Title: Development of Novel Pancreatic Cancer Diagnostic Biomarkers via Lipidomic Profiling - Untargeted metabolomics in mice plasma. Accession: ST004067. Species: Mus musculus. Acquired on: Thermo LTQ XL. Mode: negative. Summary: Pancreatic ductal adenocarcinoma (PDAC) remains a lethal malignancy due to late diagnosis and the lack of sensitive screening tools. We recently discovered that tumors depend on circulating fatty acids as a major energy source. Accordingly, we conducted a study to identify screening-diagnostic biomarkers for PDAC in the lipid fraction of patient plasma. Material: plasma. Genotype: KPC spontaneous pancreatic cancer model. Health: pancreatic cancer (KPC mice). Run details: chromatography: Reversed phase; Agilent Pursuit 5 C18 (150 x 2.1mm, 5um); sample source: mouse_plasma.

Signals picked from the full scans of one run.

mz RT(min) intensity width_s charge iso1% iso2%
316.946 9.68 7.5e4 39 - - -
112.985 9.71 3.7e5 46 - - -
115.289 9.74 6.4e4 7 - - -
201.148 9.76 3.4e4 30 - - -
313.273 9.82 4.1e4 32 - - -
243.195 9.83 4.4e4 64 - - -
341.304 9.83 3.2e4 25 - - -
139.006 9.85 6.9e4 40 - - -
173.117 9.85 5.5e4 32 - - -
257.210 9.85 4.7e4 33 - - -
229.179 9.85 4.6e4 15 - - -
271.226 9.85 4.4e4 31 - - -
327.288 9.85 3.8e4 30 - - -
355.319 9.85 2.9e4 14 - - -
285.242 9.86 4.6e4 33 - - -
571.499 9.92 1.6e5 10 1 37 -
172.981 9.93 9.1e4 8 - - -
187.133 9.93 3.7e4 14 - - -
154.973 9.94 5.0e4 49 - - -
299.257 9.94 4.9e4 33 - - -
248.959 9.99 1.4e5 41 - - -
180.972 9.99 8.7e4 41 - - -
157.011 9.99 4.1e4 33 - - -
115.293 9.99 3.5e4 4 - - -
102.956 10.04 2.6e4 12 - - -
215.113 10.10 2.2e4 7 - - -
172.966 10.25 1.2e5 69 - - -
115.281 10.26 2.1e4 5 - - -
115.295 10.28 1.9e4 5 - - -
171.019 10.29 1.8e4 8 - - -
186.981 10.35 4.1e4 14 - - -
857.669 10.36 8.8e4 16 1 61 -
110.984 10.36 4.2e4 60 - - -
77.181 10.38 1.9e4 7 - - -
842.666 10.41 2.9e4 8 - - -
115.292 10.41 2.9e4 11 - - -
145.919 10.42 3.4e4 11 - - -
93.388 10.42 2.7e4 9 - - -
77.186 10.42 2.7e4 4 - - -
669.572 10.42 2.1e4 14 - - -
229.024 10.45 2.6e4 11 - - -
698.625 10.46 1.2e5 10 1 43 -
138.019 10.47 2.2e4 15 - - -
327.288 10.54 2.7e4 5 - - -
173.117 10.56 4.9e4 101 - - -
115.294 10.56 4.6e4 4 - - -
229.179 10.56 3.9e4 11 - - -
257.210 10.56 3.6e4 135 - - -
271.226 10.56 3.5e4 134 - - -
313.272 10.56 3.4e4 12 - - -
299.257 10.57 3.6e4 17 - - -
285.242 10.59 3.7e4 134 - - -
201.148 10.60 3.3e4 10 - - -
243.195 10.62 3.7e4 133 - - -
187.057 10.63 2.9e4 7 - - -
693.617 10.70 1.5e5 13 1 27 -
666.599 10.70 1.1e5 12 1 45 -
692.614 10.74 3.4e5 11 - - -
682.586 10.74 7.0e4 11 1 47 -
229.179 10.81 3.1e4 27 - - -
187.133 10.89 2.4e4 6 - - -
299.257 10.95 3.6e4 114 - - -
313.273 10.95 3.1e4 34 - - -
327.288 10.95 2.9e4 29 - - -
201.148 10.96 2.5e4 12 - - -
115.295 11.05 3.5e4 5 - - -
306.917 11.05 2.7e4 6 - - -
692.615 11.06 3.2e4 10 - - -
187.133 11.06 2.4e4 8 - - -
238.930 11.07 2.7e4 24 - - -
187.054 11.26 3.1e4 8 - - -
201.148 11.26 2.5e4 12 - - -
229.179 11.30 3.2e4 5 - - -
856.682 11.32 5.2e4 12 - - -
712.640 11.42 1.5e5 13 1 46 -
229.132 11.42 2.7e4 5 - - -
229.179 11.51 3.6e4 14 - - -
215.008 11.52 7.4e4 137 - - -
313.273 11.61 3.3e4 18 - - -
680.615 11.63 1.1e5 12 1 47 -
327.288 11.63 2.9e4 13 - - -
115.309 11.64 3.4e4 3 - - -
115.301 11.74 3.2e4 10 - - -
599.530 11.75 1.6e5 12 1 40 -
313.273 11.85 3.1e4 22 - - -
174.955 11.87 2.3e4 7 - - -
115.309 11.91 2.4e4 3 - - -
327.289 12.00 2.0e4 6 - - -
238.930 12.08 3.9e4 63 - - -
306.917 12.08 3.2e4 30 - - -
140.994 12.08 2.3e4 4 - - -
128.974 12.15 2.0e4 6 - - -
174.955 12.18 2.5e4 21 - - -
313.273 12.26 2.4e4 7 - - -
186.982 12.33 3.2e4 4 - - -
172.966 12.40 1.4e5 42 - - -
110.984 12.40 4.1e4 404 - - -
115.304 12.40 3.8e4 6 - - -
229.179 12.40 3.6e4 22 - - -
145.932 12.40 3.2e4 4 - - -
